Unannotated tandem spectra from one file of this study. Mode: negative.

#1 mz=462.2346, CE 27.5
{"peak_list": {"61.988": 1000}}

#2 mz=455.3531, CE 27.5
{"peak_list": {"455.353": 1000}}

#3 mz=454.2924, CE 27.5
{"peak_list": {"61.988": 1000}}

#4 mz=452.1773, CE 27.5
{"peak_list": {"61.988": 1000, "59.014": 208, "231.102": 79, "71.014": 44}}

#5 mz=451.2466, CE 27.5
{"peak_list": {"115.921": 1000, "255.232": 667, "307.228": 435, "71.014": 362, "253.219": 355, "277.216": 220, "78.959": 210, "451.243": 201, "263.236": 178, "429.994": 168, "218.950": 151, "104.052": 149, "152.996": 148}}

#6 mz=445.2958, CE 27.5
{"peak_list": {"277.217": 1000, "445.295": 250, "401.306": 103, "278.221": 93, "78.959": 91, "133.030": 85, "110.985": 64, "167.011": 52, "185.022": 47}}

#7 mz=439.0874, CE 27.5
{"peak_list": {"96.970": 1000, "78.959": 435, "96.960": 299}}

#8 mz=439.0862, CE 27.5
{"peak_list": {"96.970": 1000, "78.959": 455, "96.961": 134}}

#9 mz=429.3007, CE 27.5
{"peak_list": {"115.921": 1000, "429.301": 290, "385.311": 98, "116.929": 55, "100.934": 53, "99.926": 51, "116.921": 49, "172.955": 45}}

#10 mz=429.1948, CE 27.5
{"peak_list": {"115.921": 1000, "100.934": 87, "116.929": 54, "116.921": 52, "99.926": 47, "172.954": 45, "429.197": 41, "385.311": 40}}

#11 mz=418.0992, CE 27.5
{"peak_list": {"61.988": 1000, "59.014": 101, "98.956": 53}}

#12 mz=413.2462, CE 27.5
{"peak_list": {"59.014": 1000, "250.130": 529, "208.116": 475, "255.232": 471, "58.893": 449, "78.959": 410}}

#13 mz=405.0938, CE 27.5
{"peak_list": {"61.988": 1000, "135.045": 333, "206.046": 237, "342.098": 187, "59.014": 159, "161.025": 90, "119.050": 82, "163.040": 73, "243.123": 58, "71.014": 43, "133.014": 41}}

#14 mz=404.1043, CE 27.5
{"peak_list": {"61.988": 1000, "191.056": 175}}

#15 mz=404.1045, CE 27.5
{"peak_list": {"61.988": 1000}}

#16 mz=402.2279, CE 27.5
{"peak_list": {"69.437": 1000, "98.207": 288, "74.574": 173, "215.744": 162, "57.054": 161, "321.691": 151, "307.648": 149, "102.896": 128}}

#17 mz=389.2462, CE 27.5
{"peak_list": {"80.965": 1000, "59.014": 644, "197.117": 405, "255.234": 313, "299.045": 312, "380.174": 250, "129.063": 215, "180.112": 207, "338.914": 205, "77.040": 200, "222.181": 186}}

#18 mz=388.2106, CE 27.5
{"peak_list": {"61.988": 1000, "388.211": 41, "59.014": 40}}

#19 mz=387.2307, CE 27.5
{"peak_list": {"69.357": 1000, "69.361": 965, "59.014": 589, "98.206": 499, "85.029": 259, "63.322": 249, "53.714": 221}}

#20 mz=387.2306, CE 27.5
{"peak_list": {"59.014": 1000, "204.091": 356, "90.047": 336, "61.989": 333, "228.955": 308}}

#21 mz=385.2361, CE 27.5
{"peak_list": {"303.233": 1000, "59.014": 247, "385.236": 233, "304.236": 131, "259.243": 84}}

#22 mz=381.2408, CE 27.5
{"peak_list": {"59.014": 1000, "319.226": 650, "363.216": 626, "78.959": 558, "98.001": 545, "86.928": 333, "118.973": 265, "127.854": 248}}

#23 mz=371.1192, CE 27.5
{"peak_list": {"191.056": 1000, "309.039": 121, "327.051": 119, "87.008": 63, "341.066": 48}}

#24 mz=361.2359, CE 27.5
{"peak_list": {"279.233": 1000, "59.014": 191, "361.236": 180, "280.237": 112}}

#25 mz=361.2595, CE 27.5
{"peak_list": {"59.014": 1000, "179.355": 234, "109.815": 230, "220.228": 223, "69.811": 209, "79.385": 206}}

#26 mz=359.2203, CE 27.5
{"peak_list": {"277.217": 1000, "59.014": 229, "359.220": 182, "278.221": 104}}

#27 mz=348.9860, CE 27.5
{"peak_list": {"61.988": 1000, "206.975": 594, "207.976": 51, "205.997": 40}}

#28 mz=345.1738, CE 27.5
{"peak_list": {"96.960": 1000, "345.174": 584}}

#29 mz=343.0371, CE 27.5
{"peak_list": {"201.025": 1000, "59.014": 846, "202.027": 84, "157.036": 79}}

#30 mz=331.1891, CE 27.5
{"peak_list": {"249.186": 1000, "59.014": 294, "331.189": 128, "250.189": 60}}

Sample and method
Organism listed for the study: Adiantum capillus-veneris
Mass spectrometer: Q Exactive
Title: Reference metabolome of Adiantum capillus-veneris, several tissues, redundant spectra removed
